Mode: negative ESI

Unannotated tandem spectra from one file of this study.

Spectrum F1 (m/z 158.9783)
strong (>30%): 114.988 130.966 158.978

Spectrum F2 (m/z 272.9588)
strong (>30%): 114.988 158.978
medium (5-30%): 272.959

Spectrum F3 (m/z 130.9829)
strong (>30%): 114.988

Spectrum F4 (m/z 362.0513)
strong (>30%): 153.019
medium (5-30%): 107.013 137.024 165.019 181.014
weak (<5%): 111.008 178.998

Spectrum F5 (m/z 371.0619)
strong (>30%): 153.019

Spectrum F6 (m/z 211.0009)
strong (>30%): 153.019

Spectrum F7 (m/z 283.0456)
strong (>30%): 153.019

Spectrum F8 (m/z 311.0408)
strong (>30%): 153.019

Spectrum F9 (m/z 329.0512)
strong (>30%): 153.019

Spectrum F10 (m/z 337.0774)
strong (>30%): 153.019

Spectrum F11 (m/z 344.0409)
strong (>30%): 153.019

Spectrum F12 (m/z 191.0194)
strong (>30%): 153.019

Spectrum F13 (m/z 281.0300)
strong (>30%): 153.019

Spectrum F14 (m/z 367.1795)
strong (>30%): 287.223
weak (<5%): 367.179

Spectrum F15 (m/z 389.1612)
strong (>30%): 287.223
weak (<5%): 367.179

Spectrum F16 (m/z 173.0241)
strong (>30%): 145.029 173.024

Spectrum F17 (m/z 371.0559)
strong (>30%): 145.029 173.024
weak (<5%): 174.028 195.045

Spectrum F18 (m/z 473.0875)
strong (>30%): 145.029 173.024
weak (<5%): 174.028 195.045

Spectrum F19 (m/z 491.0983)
strong (>30%): 145.029 173.024
weak (<5%): 174.028 195.045

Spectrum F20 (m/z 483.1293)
strong (>30%): 145.029

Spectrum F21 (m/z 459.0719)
strong (>30%): 173.024

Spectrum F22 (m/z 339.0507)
strong (>30%): 173.024

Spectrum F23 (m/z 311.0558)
strong (>30%): 173.024

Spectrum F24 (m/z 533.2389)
strong (>30%): 145.029

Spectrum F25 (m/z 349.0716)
strong (>30%): 334.048

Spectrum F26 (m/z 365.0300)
strong (>30%): 334.048
medium (5-30%): 335.053

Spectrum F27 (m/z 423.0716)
strong (>30%): 334.048
medium (5-30%): 335.053

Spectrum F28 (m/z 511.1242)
strong (>30%): 334.048
medium (5-30%): 335.053

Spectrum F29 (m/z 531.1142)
strong (>30%): 173.024
medium (5-30%): 183.029

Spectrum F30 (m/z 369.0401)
strong (>30%): 173.024
medium (5-30%): 145.029 183.029 297.055

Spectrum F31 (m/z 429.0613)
strong (>30%): 173.024
medium (5-30%): 183.029 297.055
weak (<5%): 183.012

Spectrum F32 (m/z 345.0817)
strong (>30%): 173.024
medium (5-30%): 183.029 297.055

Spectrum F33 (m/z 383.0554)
strong (>30%): 173.024
medium (5-30%): 145.029 183.029 297.055
weak (<5%): 183.012

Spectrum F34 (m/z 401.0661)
strong (>30%): 173.024
medium (5-30%): 183.029 297.055
weak (<5%): 183.012

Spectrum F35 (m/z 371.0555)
strong (>30%): 173.024 297.055
medium (5-30%): 182.021 183.028

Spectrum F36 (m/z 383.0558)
strong (>30%): 117.034
medium (5-30%): 173.024 269.045

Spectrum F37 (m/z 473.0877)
strong (>30%): 117.034
medium (5-30%): 173.024 269.045
weak (<5%): 355.061 383.056

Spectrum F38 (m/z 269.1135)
strong (>30%): 117.034

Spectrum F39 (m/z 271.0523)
strong (>30%): 117.034
medium (5-30%): 173.024 269.045

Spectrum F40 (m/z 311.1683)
strong (>30%): 117.034
medium (5-30%): 173.024 269.045

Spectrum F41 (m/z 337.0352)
strong (>30%): 173.024 269.045
medium (5-30%): 118.037
weak (<5%): 145.029

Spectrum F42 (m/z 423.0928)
strong (>30%): 117.034

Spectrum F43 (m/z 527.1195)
strong (>30%): 173.024 350.043

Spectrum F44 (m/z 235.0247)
strong (>30%): 173.024
medium (5-30%): 179.035

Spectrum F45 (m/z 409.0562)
strong (>30%): 173.024
medium (5-30%): 179.035

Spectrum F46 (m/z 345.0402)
strong (>30%): 145.029

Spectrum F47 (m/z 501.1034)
strong (>30%): 145.029
medium (5-30%): 338.043

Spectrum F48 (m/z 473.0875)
strong (>30%): 284.032

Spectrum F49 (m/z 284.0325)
strong (>30%): 284.033

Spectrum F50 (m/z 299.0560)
strong (>30%): 284.033

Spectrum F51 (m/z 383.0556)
strong (>30%): 284.032

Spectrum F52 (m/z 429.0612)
strong (>30%): 284.033

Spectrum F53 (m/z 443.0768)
strong (>30%): 173.024

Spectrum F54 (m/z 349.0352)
strong (>30%): 173.024 183.012 349.035
medium (5-30%): 249.054

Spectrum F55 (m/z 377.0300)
strong (>30%): 173.024 183.012 349.035
medium (5-30%): 249.054

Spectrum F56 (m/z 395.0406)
strong (>30%): 173.024 183.012 349.035
medium (5-30%): 249.054

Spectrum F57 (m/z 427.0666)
strong (>30%): 249.054 349.035

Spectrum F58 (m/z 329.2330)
strong (>30%): 183.012 224.048

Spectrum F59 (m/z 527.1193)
strong (>30%): 183.012 224.048 364.059
weak (<5%): 350.043

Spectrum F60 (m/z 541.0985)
strong (>30%): 183.012
